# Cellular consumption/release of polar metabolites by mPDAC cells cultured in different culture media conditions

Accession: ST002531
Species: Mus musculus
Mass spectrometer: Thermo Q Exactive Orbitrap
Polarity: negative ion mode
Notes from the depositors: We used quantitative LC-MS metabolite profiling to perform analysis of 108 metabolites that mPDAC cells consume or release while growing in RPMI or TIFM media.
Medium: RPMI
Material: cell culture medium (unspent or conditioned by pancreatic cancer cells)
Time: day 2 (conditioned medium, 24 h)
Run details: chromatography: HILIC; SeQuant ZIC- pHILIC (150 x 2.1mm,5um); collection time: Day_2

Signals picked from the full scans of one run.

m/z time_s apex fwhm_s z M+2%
292.202 464 2.3e4 33 - -
224.252 464 2.3e4 8 - -
292.043 464 2.0e4 8 - -
423.072 464 1.9e4 11 - -
186.079 466 8.1e4 14 - -
255.134 466 6.3e4 15 - -
528.054 466 4.8e4 14 - -
458.063 466 3.8e4 14 - -
414.879 466 3.8e4 13 - -
406.905 466 3.3e4 8 - -
117.080 466 2.5e4 6 - -
240.048 466 2.3e4 13 - -
334.157 466 2.1e4 11 - -
85.196 466 2.0e4 9 - -
100.934 467 3.8e4 13 - -
298.093 467 3.7e4 13 - -
85.030 467 3.5e4 21 - -
140.920 467 2.6e4 33 - -
87.046 467 2.1e4 25 - -
214.023 468 2.4e4 13 - -
237.952 469 4.5e4 36 - -
275.937 469 2.4e4 13 - -
258.923 470 6.3e4 40 - -
115.004 470 3.1e4 7 - -
143.036 470 2.9e4 21 - -
142.918 470 2.8e4 31 - -
330.864 470 2.2e4 11 - -
233.976 470 2.0e4 10 - -
198.956 472 1.3e5 106 - -
173.058 472 1.1e5 14 - -
122.969 472 6.7e4 37 - -
200.097 472 3.6e4 10 - -
156.044 472 3.1e4 12 - -
155.948 472 2.7e4 21 - -
347.024 472 2.4e4 8 - -
304.000 472 1.9e4 11 - -
310.904 473 1.3e5 33 - -
188.941 473 9.3e4 43 - -
298.916 473 6.5e4 33 - -
277.966 473 4.8e4 12 - -
86.000 473 4.3e4 8 - -
145.057 473 2.8e4 8 - -
90.972 473 2.6e4 15 - -
337.900 473 2.5e4 11 - -
398.876 473 2.5e4 14 - -
172.952 473 2.2e4 12 - -
137.992 473 2.1e4 19 - -
103.016 473 1.9e4 7 - -
174.956 474 2.0e5 35 - -
228.934 474 4.9e4 38 - -
290.896 474 4.0e4 23 - -
206.951 474 2.1e4 14 - -
289.108 474 2.1e4 11 - -
242.963 474 2.0e4 36 - -
154.949 475 2.4e5 36 - -
234.923 475 4.8e4 33 - -
111.021 475 2.7e4 17 - -
233.926 476 7.3e4 25 - -
77.015 476 6.4e4 11 - -
162.961 476 3.9e4 37 - -
197.960 476 3.7e4 11 - -
120.050 476 3.6e4 11 - -
194.941 476 3.0e4 34 - -
156.007 476 2.2e4 8 - -
289.023 476 1.9e4 6 - -
187.099 478 1.6e5 13 1 -
288.023 478 1.6e5 7 - -
355.069 478 5.6e4 7 - -
293.040 478 4.7e4 10 - -
210.045 478 2.4e4 7 - -
260.015 478 2.3e4 8 - -
180.099 479 3.3e4 9 - -
106.004 479 1.9e4 17 - -
276.014 480 6.4e4 8 - -
133.015 480 2.8e4 15 - -
85.006 480 2.5e4 6 - -
415.013 480 2.4e4 5 - -
416.010 481 1.1e5 9 - -
301.127 481 8.4e4 13 - -
118.070 481 7.3e4 14 - -
290.090 481 5.3e4 9 - -
94.985 481 3.9e4 13 - -
276.160 482 1.3e5 9 - -
339.031 482 9.9e4 7 - -
340.028 482 6.2e4 7 - -
74.024 482 4.8e4 12 - -
495.118 482 4.4e4 6 - -
115.054 482 3.7e4 6 - -
227.131 482 3.5e4 9 - -
112.041 482 2.3e4 6 - -
86.025 482 2.0e4 18 - -
138.068 483 1.4e5 6 - -
273.159 483 1.4e5 21 - -
120.067 483 8.0e4 15 - -
94.985 483 7.8e4 15 - -
433.198 483 5.0e4 7 - -
76.971 485 2.3e5 8 - -
156.058 485 1.8e5 14 - -
164.075 485 1.7e5 13 - -
184.063 485 9.5e4 55 - -
218.072 485 6.2e4 18 - -
206.049 485 4.2e4 5 - -
94.990 485 3.8e4 24 - -
221.080 485 3.1e4 7 - -
117.930 486 1.0e5 49 - -
136.052 486 9.8e4 8 - -
334.998 486 7.6e4 5 - -
502.107 486 4.2e4 6 - -
115.002 486 3.4e4 16 - -
132.031 487 1.6e5 15 - -
191.053 487 1.1e5 15 - -
94.978 487 8.5e4 30 - -
398.133 487 7.8e4 14 - -
259.050 487 6.4e4 16 - -
256.744 487 5.5e4 16 - -
168.752 487 5.4e4 16 - -
282.002 487 5.2e4 7 - -
523.384 487 5.2e4 15 - -
262.058 487 4.6e4 9 - -
115.041 487 3.6e4 15 - -
74.214 487 2.7e4 8 - -
238.004 488 2.2e5 26 - -
424.130 488 1.7e5 7 - -
198.036 488 1.6e5 22 - -
188.094 488 1.5e5 25 - -
102.057 488 9.6e4 92 - -
154.072 488 9.3e4 11 - -
91.950 488 8.7e4 12 - -
189.078 488 7.6e4 37 - -
123.049 488 7.6e4 7 - -
159.569 488 7.5e4 16 - -
89.044 488 6.5e4 16 - -
159.451 488 6.2e4 9 - -
384.525 488 6.1e4 7 - -
205.875 488 5.3e4 16 - -
284.027 488 5.3e4 8 - -
184.704 488 5.1e4 18 - -
80.040 488 4.9e4 14 - -
115.973 488 4.8e4 8 - -
271.320 488 4.5e4 16 - -
150.204 488 4.4e4 13 - -
423.943 488 4.4e4 11 - -
133.802 488 4.2e4 12 - -
98.813 488 4.1e4 8 - -
144.137 488 4.1e4 11 - -
395.752 488 4.0e4 13 - -
98.801 488 3.7e4 9 - -
98.805 488 3.4e4 16 - -
85.192 488 3.4e4 7 - -
74.216 488 3.3e4 11 - -
86.409 488 2.8e4 20 - -
118.042 489 2.0e5 14 - -
477.241 489 1.7e5 11 - -
638.043 489 1.3e5 9 - -
262.051 489 9.1e4 8 - -
242.043 489 8.3e4 21 - -
163.114 489 7.1e4 71 - -
261.086 489 6.3e4 19 - -
257.005 489 6.2e4 18 - -
137.988 489 5.8e4 18 - -
197.527 489 5.5e4 14 - -
245.159 489 5.4e4 15 - -
335.148 489 5.3e4 15 - -
119.313 489 5.1e4 13 - -
128.692 489 4.9e4 18 - -
173.091 489 4.7e4 14 - -
360.119 489 4.3e4 21 - -
162.538 489 4.2e4 9 - -
71.795 489 4.2e4 8 - -
109.239 489 4.1e4 13 - -
188.417 489 4.0e4 13 - -
72.391 489 3.9e4 15 - -
463.111 489 3.9e4 14 - -
113.226 489 3.4e4 16 - -
97.989 489 3.4e4 14 - -
74.225 489 3.2e4 11 - -
119.946 489 3.0e4 8 - -
425.126 490 2.3e5 19 - -
80.289 490 2.2e5 14 - -
394.213 490 2.1e5 21 - -
140.073 490 1.0e5 12 - -
312.162 490 1.0e5 14 - -
216.296 490 6.8e4 13 - -
290.140 490 6.5e4 20 - -
753.669 490 6.5e4 11 - -
136.087 490 5.8e4 14 - -
152.923 490 5.7e4 15 - -
340.997 490 5.3e4 11 - -
146.692 490 4.8e4 15 - -
121.235 490 4.7e4 12 - -
89.206 490 4.7e4 9 - -
91.713 490 4.7e4 16 - -
211.733 490 4.5e4 16 - -
115.603 490 4.5e4 14 - -
86.021 490 4.2e4 9 - -
221.007 490 4.1e4 16 - -
227.528 490 4.0e4 7 - -
125.903 490 3.6e4 16 - -
91.041 490 3.3e4 19 - -
78.766 490 3.1e4 9 - -
